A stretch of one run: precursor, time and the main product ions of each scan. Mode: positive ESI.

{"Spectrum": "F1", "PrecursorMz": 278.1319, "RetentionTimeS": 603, "data": [[83.050, 9], [93.071, 5], [95.013, 100], [96.017, 6], [105.069, 4], [121.103, 4], [131.087, 22], [133.064, 5], [149.096, 9], [215.104, 10]]}

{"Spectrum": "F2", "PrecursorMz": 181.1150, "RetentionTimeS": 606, "data": [[77.040, 13], [79.053, 22], [81.068, 8], [91.054, 8], [107.085, 23], [119.085, 6], [121.101, 10], [125.060, 100], [126.067, 13], [135.113, 6]]}

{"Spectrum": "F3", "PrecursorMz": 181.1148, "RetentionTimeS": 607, "data": [[77.043, 5], [79.054, 7], [91.055, 6], [93.069, 17], [105.071, 6], [107.086, 20], [121.098, 8], [125.060, 100], [126.067, 7], [135.114, 7]]}

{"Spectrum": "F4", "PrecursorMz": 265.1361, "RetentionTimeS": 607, "data": [[83.049, 100], [84.057, 5], [95.012, 8], [119.085, 12], [135.080, 14], [147.083, 22], [163.073, 17]]}

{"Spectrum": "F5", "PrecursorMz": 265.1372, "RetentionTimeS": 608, "data": [[83.049, 100], [84.053, 4], [95.017, 4], [119.086, 7], [135.082, 15], [147.083, 8], [163.077, 10]]}

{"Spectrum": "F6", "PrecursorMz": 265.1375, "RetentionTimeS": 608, "data": [[83.049, 100], [84.053, 6], [95.013, 10], [117.070, 5], [119.085, 9], [135.080, 15], [147.079, 9], [163.078, 12]]}

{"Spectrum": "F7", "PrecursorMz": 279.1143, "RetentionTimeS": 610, "data": [[83.049, 7], [85.028, 11], [93.069, 6], [95.012, 100], [113.022, 23], [119.085, 6], [121.100, 7], [131.084, 7], [147.080, 8], [215.115, 6]]}

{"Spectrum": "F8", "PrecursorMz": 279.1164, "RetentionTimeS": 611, "data": [[81.070, 7], [83.050, 6], [85.026, 26], [95.013, 100], [105.080, 10], [113.023, 33], [131.083, 8], [133.061, 8], [147.081, 10], [149.095, 7]]}

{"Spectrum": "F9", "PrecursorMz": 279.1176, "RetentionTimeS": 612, "data": [[83.050, 12], [85.028, 27], [95.013, 100], [99.078, 9], [105.067, 9], [113.021, 35], [121.102, 8], [149.103, 10], [151.069, 10], [161.057, 8]]}

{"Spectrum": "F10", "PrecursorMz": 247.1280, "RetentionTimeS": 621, "data": [[81.071, 5], [83.048, 100], [91.053, 6], [95.012, 28], [96.012, 7], [109.097, 8], [119.088, 12], [128.060, 5], [129.071, 6], [147.084, 7]]}

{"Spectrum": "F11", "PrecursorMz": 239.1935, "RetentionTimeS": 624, "data": [[67.054, 27], [81.071, 41], [91.053, 21], [95.086, 100], [105.069, 39], [107.086, 58], [109.103, 29], [119.086, 34], [121.102, 39], [147.116, 39]]}

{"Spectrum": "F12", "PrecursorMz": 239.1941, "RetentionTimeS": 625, "data": [[67.054, 22], [81.070, 48], [93.068, 46], [95.086, 100], [105.069, 59], [107.086, 64], [109.101, 49], [119.085, 50], [121.102, 24], [147.116, 56]]}

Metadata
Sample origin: Eremophila buirchellii
Acquired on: micrOTOF-Q II
This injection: phylogenetic clade: h10; material: leaf extract; setting: eremean
Data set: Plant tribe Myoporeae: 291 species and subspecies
